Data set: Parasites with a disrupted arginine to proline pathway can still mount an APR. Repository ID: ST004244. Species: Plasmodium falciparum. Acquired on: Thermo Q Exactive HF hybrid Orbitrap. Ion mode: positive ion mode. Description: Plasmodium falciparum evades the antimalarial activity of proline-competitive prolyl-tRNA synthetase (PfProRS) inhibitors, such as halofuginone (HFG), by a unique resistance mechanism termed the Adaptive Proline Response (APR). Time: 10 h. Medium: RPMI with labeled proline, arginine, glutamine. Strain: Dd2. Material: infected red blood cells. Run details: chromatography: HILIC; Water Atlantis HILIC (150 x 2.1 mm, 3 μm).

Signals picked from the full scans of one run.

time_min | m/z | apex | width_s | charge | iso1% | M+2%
1.75 | 214.089 | 1.1e7 | 3 | - | - | -
1.75 | 149.023 | 3.5e6 | 5 | 1 | 10 | -
1.75 | 124.087 | 2.1e7 | 3 | - | - | -
1.76 | 420.331 | 4.7e6 | 5 | 1 | 23 | 4
1.76 | 124.087 | 1.9e7 | 1 | - | - | -
1.78 | 214.089 | 1.2e7 | 4 | - | - | -
1.80 | 124.087 | 2.0e7 | 4 | - | - | -
1.82 | 685.622 | 1.3e7 | 4 | 1 | 48 | 13
1.85 | 369.350 | 1.6e7 | 3 | 1 | 30 | 4
1.86 | 214.089 | 1.2e7 | 3 | - | - | -
1.90 | 214.089 | 1.1e7 | 2 | - | - | -
1.91 | 701.617 | 4.7e7 | 4 | 1 | 49 | 12
1.91 | 124.087 | 2.1e7 | 2 | - | - | -
1.91 | 648.628 | 6.3e6 | 3 | 1 | 48 | 6
1.92 | 267.171 | 3.8e6 | 3 | 1 | 14 | -
1.93 | 214.089 | 1.2e7 | 2 | - | - | -
1.94 | 124.087 | 2.1e7 | 1 | - | - | -
1.96 | 119.086 | 6.6e6 | 1 | 1 | 10 | -
1.97 | 665.654 | 5.9e6 | 2 | 1 | 48 | 13
1.97 | 538.519 | 3.9e6 | 2 | 1 | 39 | 5
1.97 | 399.249 | 5.2e6 | 3 | 1 | 23 | 3
1.98 | 214.089 | 1.7e7 | 8 | - | - | -
1.99 | 437.192 | 5.1e6 | 4 | 1 | 29 | -
1.99 | 415.210 | 2.4e8 | 4 | 1 | 27 | 4
1.99 | 432.237 | 1.3e8 | 4 | 1 | 27 | 4
1.99 | 119.086 | 3.3e7 | 2 | 1 | 10 | -
1.99 | 124.087 | 2.2e7 | 2 | 1 | 7 | -
1.99 | 461.272 | 1.5e7 | 6 | 1 | 15 | 2
1.99 | 281.138 | 1.1e7 | 4 | 1 | 16 | -
1.99 | 135.080 | 8.3e6 | 3 | 1 | 10 | -
2.01 | 338.341 | 4.5e6 | 3 | - | - | -
2.01 | 460.268 | 5.1e7 | 6 | - | - | -
2.01 | 119.086 | 2.4e7 | 3 | - | - | -
2.02 | 124.087 | 2.3e7 | 2 | - | - | -
2.04 | 124.087 | 2.4e7 | 1 | - | - | -
2.04 | 279.018 | 7.0e6 | 2 | - | - | -
2.06 | 124.087 | 2.1e7 | 1 | - | - | -
2.06 | 265.003 | 6.9e7 | 4 | 1 | 3 | -
2.06 | 279.018 | 7.0e6 | 1 | 1 | 5 | -
2.06 | 446.216 | 6.2e6 | 3 | 1 | 26 | 4
2.06 | 429.190 | 5.9e6 | 3 | 1 | 25 | 4
2.06 | 310.060 | 3.8e6 | 4 | 1 | 6 | -
2.08 | 214.089 | 1.3e7 | 1 | - | - | -
2.08 | 158.154 | 6.0e6 | 3 | 1 | 10 | -
2.09 | 124.087 | 2.4e7 | 3 | - | - | -
2.09 | 681.648 | 1.9e7 | 2 | 1 | 47 | 10
2.10 | 199.180 | 5.0e6 | 2 | 1 | 12 | -
2.11 | 355.062 | 1.9e7 | 3 | 1 | 20 | 4
2.11 | 198.185 | 8.2e6 | 3 | - | - | -
2.11 | 448.232 | 4.4e6 | 2 | 1 | 24 | -
2.11 | 300.289 | 4.2e6 | 2 | 1 | 17 | -
2.11 | 431.205 | 3.7e6 | 2 | 1 | 24 | 4
2.11 | 163.133 | 3.5e6 | 2 | 1 | 8 | 4
2.12 | 228.195 | 5.2e6 | 2 | 1 | 14 | -
2.12 | 214.089 | 1.7e7 | 2 | - | - | -
2.14 | 124.087 | 1.4e7 | 2 | - | - | -
2.16 | 214.089 | 2.2e7 | 3 | - | - | -
2.16 | 186.221 | 8.1e6 | 4 | 1 | 13 | -
2.19 | 124.087 | 1.6e7 | 2 | - | - | -
2.19 | 186.221 | 7.8e6 | 5 | - | - | -
2.20 | 214.089 | 1.7e7 | 8 | - | - | -
2.22 | 124.087 | 1.6e7 | 1 | - | - | -
2.23 | 124.087 | 1.8e7 | 1 | 1 | 6 | -
2.26 | 124.087 | 1.9e7 | 3 | 1 | 7 | -
2.28 | 186.221 | 4.3e6 | 3 | - | - | -
2.29 | 124.087 | 2.0e7 | 2 | - | - | -
2.35 | 214.089 | 1.3e7 | 3 | - | - | -
2.39 | 214.089 | 1.2e7 | 3 | - | - | -
2.44 | 124.087 | 2.6e7 | 1 | 1 | 7 | -
2.45 | 214.089 | 1.1e7 | 2 | - | - | -
2.50 | 124.087 | 2.7e7 | 4 | - | - | -
2.51 | 214.089 | 1.1e7 | 2 | - | - | -
2.52 | 228.195 | 6.1e6 | 1 | 1 | 15 | 1
2.53 | 198.185 | 9.6e6 | 2 | 1 | 13 | 1
2.54 | 207.159 | 5.5e6 | 2 | 1 | 12 | 3
2.58 | 124.087 | 2.3e7 | 2 | - | - | -
2.58 | 214.089 | 1.1e7 | 3 | - | - | -
2.61 | 124.087 | 2.5e7 | 4 | - | - | -
2.62 | 198.185 | 4.4e6 | 1 | - | - | -
2.64 | 198.185 | 4.3e6 | 6 | - | - | -
2.66 | 171.149 | 4.7e6 | 6 | - | - | -
2.68 | 214.089 | 1.3e7 | 6 | - | - | -
2.70 | 214.089 | 1.2e7 | 1 | - | - | -
2.74 | 616.175 | 2.3e7 | 14 | 1 | 38 | 8
2.74 | 669.179 | 1.6e7 | 13 | 1 | 40 | 30
2.74 | 652.152 | 3.8e6 | 14 | 1 | 35 | 27
2.75 | 198.185 | 4.0e6 | 2 | - | - | -
2.76 | 124.087 | 2.4e7 | 1 | - | - | -
2.82 | 214.089 | 1.3e7 | 2 | 1 | 0 | -
2.88 | 124.087 | 2.5e7 | 3 | - | - | -
2.88 | 186.221 | 4.1e6 | 6 | - | - | -
2.89 | 214.089 | 1.3e7 | 5 | - | - | -
2.90 | 124.087 | 2.5e7 | 3 | - | - | -
2.90 | 198.185 | 4.2e6 | 25 | - | - | -
2.90 | 186.221 | 4.0e6 | 2 | - | - | -
2.93 | 186.221 | 4.0e6 | 2 | - | - | -
2.95 | 355.062 | 5.9e6 | 17 | 1 | 20 | -
2.97 | 124.087 | 2.5e7 | 1 | - | - | -
2.99 | 186.221 | 3.8e6 | 2 | - | - | -
3.01 | 214.089 | 1.4e7 | 3 | - | - | -
